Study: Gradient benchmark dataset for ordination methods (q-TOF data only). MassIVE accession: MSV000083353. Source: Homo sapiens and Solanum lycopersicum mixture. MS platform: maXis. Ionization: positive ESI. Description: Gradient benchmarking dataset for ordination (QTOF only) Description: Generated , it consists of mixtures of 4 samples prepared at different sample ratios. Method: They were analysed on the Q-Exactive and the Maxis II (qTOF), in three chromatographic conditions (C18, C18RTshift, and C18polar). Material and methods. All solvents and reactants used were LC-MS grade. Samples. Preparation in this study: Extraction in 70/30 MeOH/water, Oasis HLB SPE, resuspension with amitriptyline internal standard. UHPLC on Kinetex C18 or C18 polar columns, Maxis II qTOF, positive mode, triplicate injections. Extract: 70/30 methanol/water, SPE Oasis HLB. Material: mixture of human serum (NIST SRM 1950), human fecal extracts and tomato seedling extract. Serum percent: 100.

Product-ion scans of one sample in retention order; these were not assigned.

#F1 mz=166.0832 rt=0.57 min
80.048 = 4
84.961 = 4
91.050 = 12
93.067 = 6
103.021 = 5
103.054 = 100
104.055 = 15
107.045 = 5
118.065 = 8
119.072 = 4
120.079 = 73
121.083 = 15
130.985 = 3

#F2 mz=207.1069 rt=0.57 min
91.049 = 8
115.052 = 33
116.057 = 10
117.057 = 27
118.064 = 100
119.069 = 14
127.053 = 2
128.060 = 3
130.063 = 25
131.070 = 9
132.079 = 34
134.057 = 2
142.064 = 24
143.073 = 50
144.046 = 3
144.079 = 36
145.085 = 4
146.059 = 60
147.063 = 10
155.060 = 2
159.088 = 12
160.082 = 4
170.058 = 13
171.063 = 4
188.071 = 6
189.069 = 2

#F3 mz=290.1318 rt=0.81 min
105.031 = 28
107.049 = 5
122.091 = 14
150.089 = 8
155.974 = 5
160.991 = 6
168.101 = 100
169.103 = 17
272.129 = 13
290.133 = 7

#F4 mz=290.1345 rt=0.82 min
82.063 = 5
96.079 = 3
105.032 = 35
106.037 = 3
108.077 = 2
119.049 = 11
122.095 = 5
124.109 = 3
135.064 = 2
137.058 = 3
150.091 = 10
168.101 = 100
169.104 = 10
272.126 = 4

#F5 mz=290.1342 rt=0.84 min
82.063 = 3
91.052 = 3
105.032 = 37
106.035 = 3
119.048 = 8
122.096 = 7
124.112 = 3
135.066 = 2
140.070 = 3
150.090 = 11
151.095 = 2
168.101 = 100
169.103 = 9
272.128 = 6
290.138 = 12

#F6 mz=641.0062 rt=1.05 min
208.963 = 6
248.981 = 6
393.974 = 9
455.986 = 8
497.997 = 5
518.001 = 15
538.003 = 7
540.001 = 14
541.001 = 5
562.004 = 9
582.012 = 8
583.002 = 5
601.929 = 5
602.025 = 100
603.030 = 15
637.968 = 8
641.013 = 7

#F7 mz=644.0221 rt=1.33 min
93.046 = 5
217.050 = 5
311.941 = 7
321.210 = 9
331.001 = 6
339.218 = 9
393.961 = 5
518.014 = 7
540.010 = 12
582.024 = 9
601.899 = 7
602.026 = 100
603.029 = 16
604.993 = 6
639.979 = 11
644.013 = 46

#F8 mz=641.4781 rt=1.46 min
249.979 = 5
288.915 = 5
339.220 = 5
393.983 = 8
455.997 = 8
478.000 = 7
518.000 = 9
520.006 = 6
522.004 = 6
539.998 = 6
542.007 = 7
562.005 = 6
582.018 = 10
601.958 = 10
602.026 = 100
603.028 = 15
617.967 = 9
622.023 = 11
637.990 = 7
639.972 = 9

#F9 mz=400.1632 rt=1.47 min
115.959 = 12
131.976 = 4
133.970 = 25
151.985 = 5
219.095 = 3
221.106 = 100
222.110 = 20
223.114 = 4
228.048 = 3
245.945 = 5
247.123 = 15
247.931 = 6
254.925 = 6
265.910 = 3
269.073 = 4
270.919 = 3
296.940 = 4
309.956 = 3
329.963 = 5
331.951 = 3
333.950 = 3
339.216 = 8
352.203 = 10
373.956 = 6
374.968 = 3
375.962 = 4
393.971 = 6
400.166 = 6

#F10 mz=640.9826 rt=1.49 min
155.089 = 4
333.959 = 5
339.216 = 4
455.674 = 4
455.981 = 6
517.996 = 12
538.021 = 7
540.003 = 14
542.005 = 6
582.020 = 16
583.027 = 7
601.931 = 5
602.024 = 100
603.039 = 18
604.051 = 5
617.980 = 4

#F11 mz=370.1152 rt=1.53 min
100.967 = 13
119.085 = 6
196.070 = 6
198.039 = 7
212.914 = 7
221.105 = 100
222.114 = 9
228.043 = 7
229.924 = 6
246.924 = 6
247.125 = 17
247.936 = 23
249.977 = 7
269.936 = 9
270.977 = 16
288.994 = 6
289.944 = 6
309.956 = 10
313.944 = 8
322.150 = 11
331.951 = 9
340.201 = 7
355.958 = 22

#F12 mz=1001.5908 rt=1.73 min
84.041 = 5
91.055 = 5
101.069 = 4
119.046 = 3
129.102 = 5
133.059 = 7
134.057 = 4
136.074 = 100
137.076 = 10
181.069 = 4
181.093 = 6
215.140 = 3
219.116 = 3
223.102 = 4
224.104 = 3
226.113 = 6
244.094 = 9
247.105 = 4
251.102 = 3
292.134 = 6
299.139 = 4
325.185 = 6
427.222 = 3
444.243 = 4
995.777 = 3
997.820 = 4
998.785 = 4
1001.606 = 26
